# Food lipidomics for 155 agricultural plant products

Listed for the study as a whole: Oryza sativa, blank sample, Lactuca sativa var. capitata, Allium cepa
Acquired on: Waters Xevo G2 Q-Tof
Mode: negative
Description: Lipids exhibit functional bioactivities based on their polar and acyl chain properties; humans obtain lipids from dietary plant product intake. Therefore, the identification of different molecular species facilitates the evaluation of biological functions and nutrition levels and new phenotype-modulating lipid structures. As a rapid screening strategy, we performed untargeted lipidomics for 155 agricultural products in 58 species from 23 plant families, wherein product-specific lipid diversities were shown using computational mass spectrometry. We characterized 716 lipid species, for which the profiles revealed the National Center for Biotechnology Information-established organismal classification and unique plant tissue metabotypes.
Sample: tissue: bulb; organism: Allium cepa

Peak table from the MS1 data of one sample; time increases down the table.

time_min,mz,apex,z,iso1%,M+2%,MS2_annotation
0.09,219.8479,1.0e3,-,-,-,
0.14,219.8467,9.6e2,-,-,-,
0.16,176.8426,1.0e3,-,-,-,
0.17,109.0423,8.6e2,-,-,-,
0.18,210.9523,9.9e2,-,-,-,
0.22,180.8397,1.1e3,-,-,-,
0.22,178.9775,6.8e2,-,-,-,
0.22,377.0855,5.0e3,-,-,-,
0.23,404.1052,5.8e3,-,-,-,
0.23,280.8467,3.2e3,-,-,-,
0.23,503.1648,2.0e3,-,-,-,
0.26,477.1045,7.5e4,1,26,-,C22H21O12-
0.26,301.0365,2.9e4,-,-,-,
0.26,341.1100,2.1e4,1,14,-,
0.26,136.9746,1.3e4,-,-,-,
0.26,625.1439,1.2e4,1,31,-,
0.26,179.0565,8.7e3,-,-,-,
0.26,120.9972,7.3e3,-,-,-,
0.26,380.8520,7.1e3,-,-,-,
0.26,113.0256,5.2e3,1,4,-,
0.26,143.0357,2.3e3,-,-,-,
0.26,161.0460,1.9e3,-,-,-,
0.26,215.0318,1.5e3,-,-,-,
0.26,805.2112,1.3e3,-,-,-,
0.26,303.0428,9.2e2,-,-,-,
0.29,464.0921,3.6e4,-,-,-,
0.29,526.0833,7.2e3,-,-,-,
0.29,203.0835,3.1e3,-,-,-,
0.29,379.0799,9.0e2,-,-,-,
0.29,100.9336,6.8e2,-,-,-,
0.33,927.1829,4.7e3,1,64,11,
0.33,941.2027,2.1e3,1,47,-,
0.33,479.0920,1.1e3,-,-,-,
0.35,178.8419,1.1e3,-,-,-,
0.39,180.9248,7.1e2,-,-,-,
0.40,178.9793,1.0e3,-,-,-,
0.40,102.9487,9.3e2,-,-,-,
0.41,146.9399,1.4e3,-,-,-,
0.41,190.9299,1.4e3,-,-,-,
0.42,206.9745,1.3e3,-,-,-,
0.42,161.0105,4.8e3,1,10,-,
0.42,180.9011,8.2e2,-,-,-,
0.43,127.0227,2.8e3,-,-,-,
0.44,178.9768,8.4e2,-,-,-,
0.45,210.9502,1.1e3,-,-,-,
0.48,219.8460,9.8e2,-,-,-,
0.49,180.8399,7.6e2,-,-,-,
0.50,219.8483,1.0e3,-,-,-,
0.50,252.9961,8.3e2,-,-,-,
0.51,206.9705,6.8e2,-,-,-,
0.52,219.8468,1.3e3,-,-,-,
0.56,180.8368,8.2e2,-,-,-,
0.63,210.9513,9.2e2,-,-,-,
0.63,180.8411,8.7e2,-,-,-,
0.63,221.8431,7.3e2,-,-,-,
0.66,210.9505,7.8e2,-,-,-,
0.69,293.1746,9.2e2,-,-,-,
0.71,463.0891,1.2e3,-,-,-,
0.76,180.8406,8.0e2,-,-,-,
0.80,219.8482,1.2e3,-,-,-,
0.84,210.9524,7.4e2,-,-,-,
0.87,219.8463,1.3e3,-,-,-,
0.87,221.8437,1.0e3,-,-,-,
0.91,178.9767,8.4e2,-,-,-,
0.93,221.8399,8.4e2,-,-,-,
0.94,210.9508,1.2e3,-,-,-,
0.96,180.8411,8.5e2,-,-,-,
0.97,176.8435,1.4e3,-,-,-,
0.97,199.8087,7.4e2,-,-,-,
1.01,160.8396,7.8e2,-,-,-,
1.04,221.8408,9.2e2,-,-,-,
1.05,219.8443,1.4e3,-,-,-,
1.11,221.8411,9.5e2,-,-,-,
1.12,176.8415,1.0e3,-,-,-,
1.21,109.0386,7.2e2,-,-,-,
1.22,199.8036,7.4e2,-,-,-,
1.23,180.8357,6.9e2,-,-,-,
1.29,176.8417,1.9e3,-,-,-,
1.29,255.8198,6.8e2,-,-,-,
1.31,221.8410,1.2e3,-,-,-,
1.38,221.8397,9.6e2,-,-,-,
1.39,195.8094,7.4e2,-,-,-,
1.41,221.8431,8.9e2,-,-,-,
1.41,219.8447,1.4e3,-,-,-,
1.41,109.0380,9.1e2,-,-,-,
1.43,197.8068,8.0e2,-,-,-,
1.45,109.0423,8.5e2,-,-,-,
1.45,293.1796,6.9e2,-,-,-,
1.46,180.8381,1.1e3,-,-,-,
1.51,221.8411,7.5e2,-,-,-,
1.52,325.1827,8.5e2,-,-,-,
1.59,221.8433,1.0e3,-,-,-,
1.63,109.0412,9.4e2,-,-,-,
1.65,666.0671,7.3e2,-,-,-,
1.66,388.3072,1.6e3,1,26,-,
1.66,158.9762,8.7e2,-,-,-,
1.67,669.4542,7.9e2,-,-,-,
1.69,178.8421,2.7e3,-,-,-,
1.69,564.3323,7.0e2,-,-,-,
1.71,476.2739,9.2e2,-,-,-,
1.72,476.2824,7.4e2,-,-,-,
1.74,219.8450,1.5e3,-,-,-,
1.75,176.8405,1.4e3,-,-,-,
1.76,221.8405,1.3e3,-,-,-,
1.77,339.2020,8.6e2,-,-,-,
1.79,485.2832,1.2e4,1,36,8,
1.80,176.8436,1.7e3,-,-,-,
1.80,219.8472,1.1e3,-,-,-,
1.86,221.8424,8.1e2,-,-,-,
1.88,219.8459,1.6e3,-,-,-,
1.90,351.2240,8.9e2,-,-,-,
1.92,452.2758,1.1e3,-,-,-,
1.94,109.0404,7.6e2,-,-,-,
1.98,395.2492,7.9e2,-,-,-,
1.99,176.8434,1.6e3,-,-,-,
2.02,669.4484,7.8e2,-,-,-,
2.02,180.8393,1.3e3,-,-,-,
2.04,109.0413,8.2e2,-,-,-,
2.04,221.8439,1.1e3,-,-,-,
2.06,180.8423,8.8e2,-,-,-,
2.07,197.8091,6.9e2,-,-,-,
2.10,221.8425,1.0e3,-,-,-,
2.11,219.8481,1.4e3,-,-,-,
2.15,610.3718,1.4e4,1,39,7,
2.16,550.3510,1.5e3,-,-,-,
2.16,600.3399,7.9e2,-,-,-,
2.17,662.3269,7.6e2,1,32,-,
2.25,662.3348,7.8e2,-,-,-,
2.28,221.8450,8.1e2,-,-,-,
2.29,180.8402,9.4e2,-,-,-,
2.31,221.8410,8.9e2,-,-,-,
2.33,221.8433,8.9e2,-,-,-,
2.36,669.4490,1.3e3,-,-,-,
2.36,221.8408,1.3e3,-,-,-,
2.40,669.4443,9.2e2,-,-,-,
2.41,257.8193,8.5e2,-,-,-,
2.41,160.8413,7.9e2,-,-,-,
2.46,669.4529,7.2e2,-,-,-,
2.48,221.8437,9.0e2,-,-,-,
2.48,261.8952,8.3e2,-,-,-,
2.50,669.4412,9.6e2,-,-,-,
2.54,195.8141,7.6e2,-,-,-,
2.55,221.8399,1.2e3,-,-,-,
2.55,255.8268,7.6e2,-,-,-,
2.56,221.8448,8.9e2,-,-,-,
2.57,669.4536,7.1e2,-,-,-,
2.57,109.0413,7.9e2,-,-,-,
2.57,219.8459,1.5e3,-,-,-,
2.60,320.7180,7.0e2,-,-,-,
2.62,669.4468,9.6e2,-,-,-,
2.63,219.8462,1.6e3,-,-,-,
2.65,176.8436,1.6e3,-,-,-,
2.67,279.2317,8.2e2,-,-,-,
2.68,279.2348,8.6e2,-,-,-,
2.68,158.9758,8.4e2,-,-,-,
2.68,195.8089,7.1e2,-,-,-,
2.69,221.8422,9.8e2,-,-,-,
2.69,197.8062,1.3e3,-,-,-,
2.71,261.8906,6.9e2,-,-,-,
2.75,197.8087,6.8e2,-,-,-,
2.86,669.4445,1.5e3,-,-,-,
2.86,219.8453,1.9e3,-,-,-,
2.86,221.8424,8.8e2,-,-,-,
2.87,180.8395,1.2e3,-,-,-,
2.88,195.8092,7.7e2,-,-,-,
2.89,158.9744,9.1e2,-,-,-,
2.89,199.8031,7.4e2,-,-,-,
2.90,176.8451,1.2e3,-,-,-,
2.95,109.0401,1.0e3,-,-,-,
2.97,221.8425,9.8e2,-,-,-,
2.97,176.8400,1.4e3,-,-,-,
2.98,197.8075,7.6e2,-,-,-,
2.98,180.8422,7.7e2,-,-,-,
2.99,670.4493,9.0e2,-,-,-,
3.02,176.8429,1.6e3,-,-,-,
3.05,197.8093,6.9e2,-,-,-,
3.06,195.8112,7.3e2,-,-,-,
3.07,691.4365,6.9e2,1,69,-,
3.12,583.3812,9.7e2,-,-,-,
3.13,593.4093,3.2e3,1,48,11,
3.15,669.4520,1.5e3,-,-,-,
3.16,619.4243,3.2e3,1,34,-,
3.16,609.3957,1.0e3,1,40,-,
3.17,180.8381,1.2e3,-,-,-,
3.17,176.8415,1.2e3,-,-,-,
3.17,755.5095,8.4e2,-,-,-,
3.17,671.4632,7.6e2,1,37,-,
3.19,158.9753,1.1e3,-,-,-,
3.20,176.8444,1.2e3,-,-,-,
3.22,197.8095,6.8e2,-,-,-,
3.25,607.4240,3.9e3,1,38,9,
3.25,195.8091,7.8e2,-,-,-,
3.25,597.3978,1.2e3,-,-,-,
3.29,221.8420,7.3e2,-,-,-,
3.30,730.5064,9.9e2,1,52,-,
3.32,844.5846,1.7e3,-,-,-,
3.32,221.8432,7.7e2,-,-,-,
3.33,100.9324,1.4e3,1,10,-,
3.33,671.4703,7.8e2,-,-,-,
3.34,197.8077,7.6e2,-,-,-,
